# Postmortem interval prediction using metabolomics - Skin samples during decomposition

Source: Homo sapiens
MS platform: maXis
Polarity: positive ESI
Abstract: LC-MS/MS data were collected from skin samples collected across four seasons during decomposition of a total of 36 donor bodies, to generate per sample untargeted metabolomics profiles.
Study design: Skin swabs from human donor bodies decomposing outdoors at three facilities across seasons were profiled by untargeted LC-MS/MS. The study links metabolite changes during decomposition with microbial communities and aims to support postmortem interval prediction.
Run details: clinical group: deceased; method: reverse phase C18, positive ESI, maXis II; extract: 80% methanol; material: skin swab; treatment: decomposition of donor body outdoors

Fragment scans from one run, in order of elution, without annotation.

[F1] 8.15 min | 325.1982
109.1037 (7), 126.0946 (5), 139.1151 (9), 151.1337 (9), 171.1244 (5), 175.1487 (7), 185.1531 (6), 189.1302 (3), 191.1707 (10), 196.1216 (7), 213.1380 (5), 227.1335 (8), 233.1458 (6), 265.2594 (7), 267.2650 (13), 268.2674 (7), 283.1685 (6), 285.2689 (12), 323.2648 (6), 325.1977 (100)

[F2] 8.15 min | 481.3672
148.1129 (4), 161.0846 (4), 164.0989 (3), 171.1144 (6), 173.1084 (3), 175.1266 (3), 175.1485 (4), 176.1457 (4), 183.0220 (3), 219.0065 (5), 227.1248 (5), 235.0960 (4), 261.1605 (4), 279.9105 (7), 285.2239 (3), 439.2864 (3), 441.3419 (3), 464.4216 (4), 466.3862 (6), 479.3120 (4), 479.3700 (9), 481.3669 (100)

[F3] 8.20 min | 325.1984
85.0646 (3), 95.0853 (7), 97.0729 (7), 139.1490 (8), 167.0293 (8), 173.1218 (7), 201.1956 (7), 209.1084 (9), 230.2129 (3), 247.2173 (4), 256.2433 (8), 257.2260 (6), 265.2616 (5), 267.2657 (17), 285.2726 (21), 286.2546 (9), 286.2738 (17), 325.1991 (100)

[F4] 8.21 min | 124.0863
123.0557 (14), 123.6031 (7), 124.0870 (100), 124.2759 (7)

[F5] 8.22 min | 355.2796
108.0794 (88), 123.1190 (90), 125.1371 (57), 130.8546 (30), 147.0801 (72), 147.1030 (100), 187.1506 (40), 222.0446 (78), 301.2666 (60), 303.2638 (68), 314.2856 (63), 331.2912 (100), 335.2711 (82)

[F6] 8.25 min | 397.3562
81.0603 (55), 91.0334 (56), 97.0924 (66), 109.0927 (84), 109.1037 (75), 119.0865 (66), 133.1026 (93), 147.1243 (65), 159.1077 (48), 160.1113 (55), 161.1341 (100), 173.1316 (79), 175.1554 (46), 188.1325 (52), 206.1640 (60), 215.1770 (61), 235.2386 (65), 244.2039 (71), 304.3062 (68), 381.2756 (52), 395.3246 (65), 395.3590 (98)

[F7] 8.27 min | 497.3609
99.0811 (13), 119.0720 (10), 135.0708 (8), 165.0872 (10), 173.0898 (10), 183.1799 (17), 194.0898 (10), 201.1330 (11), 217.2015 (10), 243.1455 (10), 247.1201 (10), 255.2113 (13), 296.1879 (11), 321.3182 (10), 334.2567 (11), 369.2416 (9), 411.2719 (15), 439.3582 (10), 495.3553 (15), 495.3874 (19), 495.4449 (9), 497.3567 (100)

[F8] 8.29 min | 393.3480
83.0851 (21), 84.0770 (11), 95.0706 (11), 97.1032 (22), 116.0645 (10), 117.0691 (11), 121.1002 (14), 139.1504 (25), 145.0711 (13), 151.1406 (11), 157.0945 (13), 177.1696 (11), 185.1310 (17), 239.1762 (15), 253.1973 (34), 254.2062 (10), 255.2088 (17), 283.2523 (10), 295.2496 (16), 299.2663 (15), 309.2469 (14), 393.3480 (100)

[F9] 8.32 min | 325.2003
151.1109 (8), 223.2345 (4), 307.1559 (5), 323.1292 (10), 323.1943 (4), 325.2000 (100)

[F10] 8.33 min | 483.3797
93.0627 (1), 149.1272 (1), 163.1565 (1), 164.0415 (1), 167.1508 (1), 179.0990 (1), 193.1221 (1), 282.2475 (1), 315.2244 (1), 329.2482 (1), 412.3218 (1), 445.2331 (1), 446.3087 (1), 449.3517 (1), 463.3151 (1), 463.3553 (1), 466.3645 (1), 480.3475 (1), 481.2471 (1), 481.2861 (3), 481.3611 (21), 483.3803 (100)

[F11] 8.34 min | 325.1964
109.0641 (7), 143.0633 (8), 147.0987 (10), 173.1326 (6), 175.1286 (9), 185.1494 (2), 267.2687 (8), 269.1300 (7), 309.2443 (6), 323.3193 (5), 325.1962 (100)

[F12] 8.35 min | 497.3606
93.0697 (44), 140.1034 (52), 174.0992 (38), 213.1124 (62), 251.2010 (38), 277.1847 (48), 295.2564 (45), 303.1831 (40), 331.2079 (100), 332.2087 (46), 345.2495 (37), 346.2435 (44), 354.2514 (53), 356.2528 (43), 370.2413 (34), 375.9796 (34), 399.2574 (47), 399.2885 (72), 400.2804 (37), 425.2109 (34), 435.3431 (36), 495.3632 (67)

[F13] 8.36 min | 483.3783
133.0713 (2), 151.0663 (2), 169.1223 (2), 173.0725 (1), 211.1290 (2), 212.2427 (2), 243.1660 (3), 313.2563 (2), 345.2496 (2), 373.2042 (1), 376.2819 (2), 394.2556 (2), 396.2939 (1), 424.3757 (2), 439.3329 (2), 442.3256 (2), 449.3159 (1), 463.3434 (4), 464.3630 (2), 467.4140 (2), 481.3596 (20), 483.3780 (100)

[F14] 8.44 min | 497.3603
165.0676 (6), 165.0907 (5), 166.0952 (7), 177.0857 (7), 195.1019 (20), 229.1425 (5), 264.2395 (5), 271.1723 (5), 275.1645 (6), 297.1961 (7), 297.2151 (9), 316.2777 (6), 327.2421 (5), 339.2173 (5), 353.2464 (5), 355.2565 (28), 356.2413 (8), 356.2679 (10), 421.3180 (5), 495.2763 (6), 495.3816 (10), 497.3559 (100)

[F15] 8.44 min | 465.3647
125.0613 (11), 165.0934 (8), 167.1410 (11), 208.1002 (8), 211.1340 (14), 286.2238 (6), 311.2354 (12), 356.2739 (13), 408.3692 (9), 410.3044 (7), 423.2180 (7), 463.3615 (33), 465.3600 (100)

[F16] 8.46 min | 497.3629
83.0515 (20), 112.0789 (14), 153.0098 (14), 165.0880 (14), 195.1034 (31), 231.1027 (14), 249.1455 (53), 250.1486 (16), 285.1936 (19), 291.1467 (13), 303.1499 (17), 331.2059 (14), 331.2303 (14), 340.0091 (15), 355.2572 (100), 356.2669 (16), 381.2846 (17), 399.3365 (21), 413.2673 (13), 428.3349 (14), 460.3330 (15), 495.3605 (35)

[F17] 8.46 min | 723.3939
117.0889 (36), 165.1275 (55), 167.1082 (41), 169.0238 (34), 235.1532 (36), 335.0587 (45), 337.0973 (57), 382.3501 (38), 410.3876 (41), 426.3088 (36), 465.2044 (47), 521.2509 (40), 521.2791 (50), 527.2582 (36), 533.4210 (36), 551.3542 (44), 595.4257 (43), 634.4366 (34), 721.3992 (37), 721.4598 (100), 721.5148 (39), 721.6309 (40)

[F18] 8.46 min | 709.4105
171.1203 (14), 185.1457 (19), 243.1041 (18), 277.1591 (16), 329.2848 (24), 337.1260 (21), 365.1393 (100), 366.1306 (22), 397.0598 (15), 422.1923 (16), 429.3393 (19), 444.2934 (19), 457.3617 (15), 475.3061 (15), 481.3823 (19), 551.2858 (24), 654.4012 (19), 706.5595 (17), 707.3544 (33), 707.3985 (51), 707.4634 (41), 709.4106 (56)

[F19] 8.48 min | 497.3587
105.0269 (75), 111.1104 (93), 134.1024 (96), 177.1264 (78), 195.0998 (79), 203.1718 (71), 245.1823 (65), 261.0825 (81), 262.1176 (78), 271.1871 (78), 289.1493 (75), 289.2143 (74), 300.2586 (84), 319.7917 (71), 329.2361 (85), 356.2353 (63), 360.2534 (74), 399.2917 (75), 399.3554 (78), 428.2814 (90), 495.2580 (100), 495.3683 (85)

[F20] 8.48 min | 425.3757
93.0700 (59), 95.0223 (46), 95.0885 (56), 99.0769 (43), 175.1435 (62), 179.1643 (44), 180.9912 (81), 195.0796 (44), 201.1581 (66), 204.1911 (43), 207.1378 (60), 207.1740 (54), 217.1988 (69), 247.1888 (46), 269.2271 (49), 287.2452 (50), 312.1242 (49), 406.3583 (54), 407.3629 (80), 423.2908 (44), 423.3300 (82), 423.3610 (100)

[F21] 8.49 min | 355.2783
137.1311 (14), 262.8056 (13), 269.1899 (12), 298.2458 (10), 310.3201 (18), 321.3228 (16), 353.1740 (5), 353.2778 (12), 355.2745 (100)

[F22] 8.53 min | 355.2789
95.0865 (19), 98.1013 (7), 107.0880 (12), 186.1980 (13), 194.1266 (13), 207.1671 (12), 273.1613 (8), 353.2732 (8), 353.3122 (6), 355.2840 (100)

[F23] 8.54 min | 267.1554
191.1012 (100), 221.1518 (76), 233.1845 (93), 249.1382 (49)

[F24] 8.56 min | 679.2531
101.0663 (5), 153.1324 (8), 181.1584 (6), 189.1094 (6), 195.0710 (5), 195.1126 (8), 291.2298 (5), 311.2469 (5), 331.2449 (6), 337.0764 (25), 337.1099 (51), 338.0980 (12), 357.1916 (5), 365.1339 (100), 365.1934 (6), 366.1385 (22), 424.3661 (6), 443.3904 (5), 447.2928 (7), 465.3650 (7), 677.3724 (7), 677.4307 (12)

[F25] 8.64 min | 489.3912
97.0582 (2), 165.1270 (2), 169.0935 (2), 177.1308 (3), 207.2016 (3), 209.1068 (2), 222.2271 (2), 233.1013 (2), 233.1478 (15), 234.1063 (3), 268.2281 (2), 277.1759 (2), 322.3173 (2), 339.1804 (3), 379.1935 (2), 394.3341 (2), 416.2749 (2), 427.3293 (3), 455.3925 (2), 473.3800 (2), 487.3289 (4), 489.3859 (100)

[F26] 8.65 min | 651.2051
99.0215 (6), 157.1271 (4), 171.1359 (5), 205.1817 (4), 233.1555 (4), 241.1940 (4), 266.1802 (5), 293.2155 (7), 295.2328 (4), 329.1891 (6), 337.0360 (9), 337.0979 (100), 338.1085 (11), 341.2042 (4), 372.2132 (4), 378.3322 (6), 450.3196 (4), 491.3423 (7), 630.4584 (4), 633.4372 (4), 649.4750 (8), 649.5236 (5)

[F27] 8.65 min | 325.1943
86.0326 (4), 269.1279 (5), 310.1506 (3), 310.3138 (4), 315.1270 (2), 322.8725 (2), 325.1973 (100)

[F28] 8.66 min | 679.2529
77.0614 (7), 115.0796 (6), 159.1059 (5), 182.0898 (5), 205.1241 (5), 229.1896 (7), 277.2195 (5), 291.8135 (5), 295.1976 (5), 335.2581 (5), 337.1037 (43), 338.1052 (6), 357.2743 (7), 365.1340 (100), 366.1427 (17), 439.3615 (5), 595.3262 (5), 641.4852 (5), 670.2415 (5), 676.4188 (6), 677.4924 (13), 677.5657 (5)

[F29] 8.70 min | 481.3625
86.0944 (7), 121.0723 (10), 121.0940 (6), 133.0825 (6), 141.0939 (6), 147.1013 (6), 167.1096 (6), 187.1367 (7), 205.2042 (5), 217.1295 (5), 250.2547 (9), 295.2362 (6), 313.2652 (6), 397.2630 (8), 404.9701 (5), 438.3427 (6), 441.2780 (6), 443.3927 (7), 462.4008 (9), 465.3678 (10), 479.3565 (10), 481.3690 (100)

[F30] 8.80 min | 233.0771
135.1203 (17), 159.1117 (11), 233.0763 (100)

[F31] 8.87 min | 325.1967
193.1527 (6), 201.1673 (2), 223.1241 (5), 253.7983 (2), 283.2426 (9), 292.2047 (5), 323.3102 (6), 325.2002 (100)

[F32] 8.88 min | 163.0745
105.0307 (28), 163.0727 (100)

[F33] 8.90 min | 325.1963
118.9162 (6), 219.1336 (2), 267.1547 (7), 269.1366 (19), 281.9579 (4), 322.2366 (7), 323.1696 (9), 325.2003 (100)

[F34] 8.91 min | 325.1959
195.0810 (6), 265.0086 (4), 269.1389 (11), 281.1850 (2), 322.3750 (1), 325.1995 (100)

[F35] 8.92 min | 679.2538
266.1027 (6), 327.0835 (8), 337.1031 (62), 338.0429 (6), 338.0989 (8), 340.3517 (15), 341.3467 (9), 365.1332 (100), 366.1439 (14), 383.0964 (6), 495.2626 (8), 551.3184 (13), 600.4281 (6), 607.3892 (11), 663.2865 (5), 663.4169 (10), 663.4706 (10), 664.3936 (9), 664.4250 (10), 664.4814 (6), 677.4620 (10), 677.5409 (6)

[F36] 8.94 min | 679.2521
117.0894 (4), 211.0963 (4), 229.1873 (4), 249.1175 (4), 337.1038 (45), 338.1017 (14), 347.2643 (4), 364.1784 (4), 365.0818 (11), 365.1355 (100), 366.1399 (25), 439.2013 (5), 440.2218 (4), 495.4325 (3), 496.2438 (7), 551.3358 (6), 598.4726 (4), 608.4137 (3), 663.3907 (4), 663.4611 (15), 677.4777 (5), 677.5413 (4)

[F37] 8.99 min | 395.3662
81.0709 (10), 85.0724 (10), 93.0728 (13), 133.1034 (14), 177.1166 (13), 181.1055 (11), 190.1335 (10), 193.2013 (12), 195.0928 (11), 199.1391 (12), 219.2078 (16), 221.2154 (12), 229.2029 (11), 246.2182 (11), 248.2612 (17), 268.1746 (31), 269.1725 (13), 271.1578 (12), 379.3832 (10), 393.2610 (13), 393.3148 (52), 395.3623 (100)

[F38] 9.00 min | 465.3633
107.0698 (7), 121.1019 (7), 127.0384 (8), 191.1668 (8), 218.0993 (7), 219.1998 (6), 245.2260 (9), 282.1991 (6), 338.0494 (5), 399.3621 (6), 417.3831 (7), 425.3044 (6), 445.2774 (3), 445.3666 (7), 463.3787 (5), 463.4078 (5), 465.3660 (100)

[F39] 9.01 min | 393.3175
85.1010 (9), 94.0727 (7), 108.0915 (8), 109.0919 (8), 145.0995 (8), 183.2041 (7), 185.1400 (6), 211.1555 (9), 214.1239 (8), 216.1471 (6), 221.1572 (7), 235.1422 (7), 239.1442 (7), 239.1788 (7), 239.1978 (10), 245.1905 (7), 268.1841 (34), 269.1899 (12), 323.2276 (7), 335.2790 (11), 377.3276 (10), 393.3141 (100)

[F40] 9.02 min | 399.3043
97.0984 (55), 100.0771 (74), 101.0739 (48), 145.0803 (62), 147.1247 (100), 159.1161 (51), 199.0779 (33), 255.2629 (42), 260.7905 (23), 269.2277 (71), 271.2056 (71), 322.2908 (50), 379.3922 (29), 381.3279 (58), 381.3622 (40), 397.3510 (99), 397.3871 (31)

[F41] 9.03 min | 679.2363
170.1186 (3), 187.1293 (3), 199.1775 (3), 227.1222 (4), 227.2110 (3), 243.1325 (3), 245.2178 (3), 289.1759 (3), 325.2028 (3), 337.0401 (4), 337.1069 (41), 338.0937 (9), 365.1340 (100), 366.1175 (10), 366.1475 (19), 394.2982 (4), 425.3316 (4), 607.4077 (5), 660.5842 (3), 663.5579 (4), 677.5125 (11), 677.5627 (6)

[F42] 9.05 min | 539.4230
111.0788 (22), 181.1590 (16), 237.1328 (18), 243.1413 (19), 281.2193 (13), 282.2805 (26), 283.2783 (14), 311.3073 (24), 313.2276 (23), 313.2597 (14), 353.1847 (17), 353.2789 (15), 356.0557 (15), 391.2361 (15), 409.7536 (16), 443.1011 (13), 469.4295 (17), 523.4489 (17), 537.4349 (15), 537.4754 (14), 537.5457 (16), 539.4170 (100)

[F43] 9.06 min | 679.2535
125.0843 (5), 151.0620 (4), 199.1661 (9), 207.1550 (4), 214.0936 (3), 227.2460 (4), 244.0834 (4), 253.2033 (4), 259.1809 (4), 337.1018 (35), 338.1104 (8), 365.1348 (100), 366.1431 (19), 367.1031 (4), 367.1383 (4), 407.1316 (3), 407.2418 (4), 641.3878 (4), 658.4976 (4), 677.3373 (4), 677.4186 (4), 677.5112 (21)

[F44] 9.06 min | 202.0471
97.0506 (13), 108.7672 (6), 202.0495 (100)

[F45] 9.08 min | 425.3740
81.0652 (23), 95.0790 (19), 109.1043 (28), 111.1174 (18), 121.0989 (44), 133.0972 (20), 137.1356 (19), 149.1334 (36), 151.1242 (18), 176.1401 (17), 177.1644 (27), 180.9913 (44), 181.9914 (20), 189.1765 (20), 193.1262 (17), 201.1649 (31), 293.0873 (18), 293.1273 (18), 311.1159 (19), 367.1717 (22), 367.1973 (25), 425.3716 (100)

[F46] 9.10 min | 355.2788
139.1105 (18), 213.2229 (11), 222.0648 (8), 311.1624 (7), 321.1682 (10), 331.3265 (9), 355.2830 (100)

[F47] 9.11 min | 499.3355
160.1187 (63), 191.1698 (68), 196.1327 (25), 215.1070 (92), 229.0598 (89), 255.2049 (43), 255.2266 (83), 261.1257 (100), 269.2438 (51), 277.2867 (48), 284.0863 (28), 311.1239 (49), 313.2502 (74), 357.1141 (65), 463.3543 (55), 483.3863 (34), 496.3477 (43), 496.3759 (83), 496.4110 (66), 497.3653 (57)

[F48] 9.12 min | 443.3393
90.0392 (16), 111.0852 (12), 151.1055 (12), 163.1472 (20), 167.1387 (16), 187.0773 (11), 187.1520 (12), 189.1139 (11), 191.1750 (16), 205.1347 (11), 213.1787 (13), 215.1695 (12), 232.2189 (10), 255.2036 (16), 287.0980 (13), 299.2358 (14), 331.8942 (10), 372.3139 (12), 425.3894 (10), 441.3251 (13), 441.3564 (12), 443.3452 (100)

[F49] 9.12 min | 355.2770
123.1013 (7), 353.1377 (7), 355.2777 (100)

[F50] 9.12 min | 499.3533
107.0779 (42), 127.0773 (51), 142.1168 (57), 148.0480 (49), 163.0692 (55), 175.1091 (48), 192.1135 (68), 199.1362 (44), 215.0947 (71), 221.1524 (39), 225.2263 (61), 233.1023 (39), 243.1406 (100), 283.1402 (42), 303.2021 (42), 333.2210 (41), 407.3456 (47), 412.3631 (41), 479.4328 (76), 496.4025 (47), 497.3483 (46), 497.3929 (59)

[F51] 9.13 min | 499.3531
96.0900 (8), 121.0365 (5), 133.0815 (5), 147.1154 (6), 161.1321 (5), 163.8949 (5), 185.0865 (5), 202.1273 (5), 203.2306 (4), 209.2015 (6), 215.0711 (9), 216.1084 (6), 217.1147 (8), 308.2672 (4), 340.2365 (5), 353.2612 (4), 425.3560 (4), 468.3394 (4), 496.3148 (4), 496.4024 (4), 497.4077 (8), 499.3515 (100)

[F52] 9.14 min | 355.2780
113.1074 (11), 117.0604 (17), 155.0623 (9), 271.2524 (9), 281.1383 (8), 353.1752 (7), 353.3238 (8), 355.2788 (100)

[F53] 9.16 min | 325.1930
149.1248 (19), 159.1067 (11), 171.1144 (11), 193.0766 (11), 257.2288 (6), 269.1180 (4), 269.1433 (12), 295.2321 (7), 321.1064 (5), 323.3236 (16), 325.1921 (100)

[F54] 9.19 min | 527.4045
75.0458 (8), 161.1383 (9), 163.1464 (8), 178.1298 (6), 187.1124 (8), 197.2258 (7), 221.1584 (10), 243.0712 (10), 243.1367 (40), 244.1427 (7), 299.2436 (6), 337.3242 (7), 386.3512 (5), 398.1833 (5), 411.2828 (9), 416.3540 (7), 449.6593 (6), 465.3757 (7), 509.4008 (7), 510.4322 (6), 525.3866 (11), 527.4062 (100)

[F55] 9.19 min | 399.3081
121.0880 (16), 125.1297 (8), 149.0685 (20), 149.1308 (19), 175.1294 (25), 194.1926 (6), 216.1271 (8), 235.2498 (21), 244.2202 (14), 259.1591 (5), 301.2686 (12), 379.2263 (14), 381.3906 (14), 397.2913 (9), 397.3846 (7), 399.3112 (100)

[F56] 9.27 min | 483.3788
95.0847 (5), 169.0554 (3), 191.2105 (2), 199.0777 (7), 206.1826 (7), 207.1621 (4), 217.0547 (4), 226.1987 (4), 227.0827 (7), 227.1186 (7), 227.1465 (9), 296.2886 (5), 407.3136 (6), 449.4407 (2), 457.3188 (5), 479.2605 (1), 481.2515 (4), 481.3986 (11), 481.4424 (3), 483.3840 (100)

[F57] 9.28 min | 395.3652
93.0659 (7), 135.0802 (7), 151.1410 (7), 153.1728 (9), 161.1209 (8), 177.1712 (8), 179.1694 (9), 187.0952 (7), 190.1184 (15), 215.1802 (8), 227.1791 (7), 229.2253 (9), 231.2151 (7), 241.1927 (11), 242.1756 (7), 275.2686 (14), 285.2023 (9), 295.1588 (9), 301.2975 (8), 327.3226 (7), 377.3247 (10), 395.3614 (100)

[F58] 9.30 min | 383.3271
148.0635 (15), 149.0700 (18), 159.1241 (15), 167.1483 (14), 189.1481 (14), 191.1768 (18), 199.1316 (10), 218.1656 (16), 233.0541 (21), 261.2657 (12), 271.2355 (13), 295.2487 (13), 299.7949 (4), 313.2933 (11), 327.2610 (9), 343.0496 (17), 365.3283 (10), 383.3289 (100)

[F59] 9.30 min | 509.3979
84.0661 (56), 89.0579 (51), 161.1321 (46), 174.8307 (37), 175.1396 (46), 189.1566 (43), 221.1147 (62), 224.1752 (86), 227.1386 (83), 254.2431 (64), 254.2859 (66), 261.0944 (53), 264.2360 (38), 264.2625 (62), 283.1738 (49), 345.3442 (48), 368.2614 (48), 409.4011 (40), 431.3575 (63), 489.2408 (57), 495.3806 (56), 507.3601 (100)

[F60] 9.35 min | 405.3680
93.0692 (23), 111.0733 (45), 123.1192 (64), 139.0770 (53), 154.0947 (42), 163.0634 (45), 164.1523 (71), 177.1669 (64), 183.1227 (50), 195.1351 (100), 196.1441 (61), 223.1378 (59), 223.1690 (44), 251.1999 (33), 265.2102 (76), 293.2257 (82), 297.2721 (42), 335.2672 (69), 337.0919 (86), 349.2792 (44), 403.2165 (36), 403.6644 (34)

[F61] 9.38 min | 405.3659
95.0583 (100), 109.0648 (42), 139.0489 (76), 163.0477 (68), 163.0734 (84), 168.0752 (59), 181.1331 (43), 195.1206 (66), 201.0482 (28), 209.1412 (53), 223.1793 (72), 230.1763 (58), 251.1994 (54), 320.2175 (38), 337.1140 (84), 339.0943 (65), 387.2897 (15), 402.9144 (15)

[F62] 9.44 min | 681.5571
161.1380 (5), 203.0942 (5), 240.1548 (4), 253.1403 (6), 271.1886 (5), 284.2624 (13), 307.2531 (4), 337.0408 (6), 337.1033 (35), 338.1070 (19), 365.0369 (5), 365.0735 (11), 365.1351 (100), 366.1378 (34), 367.1372 (10), 402.2680 (5), 445.2226 (5), 457.3242 (4), 678.5349 (11), 679.3934 (8), 679.5539 (38), 681.5624 (40)

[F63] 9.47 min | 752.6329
111.0827 (8), 125.0883 (8), 152.1096 (8), 157.0384 (7), 177.1177 (9), 219.1733 (9), 223.2030 (6), 227.1429 (8), 227.1650 (14), 227.1998 (100), 228.2043 (25), 250.2740 (8), 262.2517 (19), 263.2632 (9), 264.2593 (6), 289.1765 (11), 304.1155 (7), 346.2423 (9), 353.2005 (8), 411.3309 (6), 412.3415 (6), 489.3734 (7)
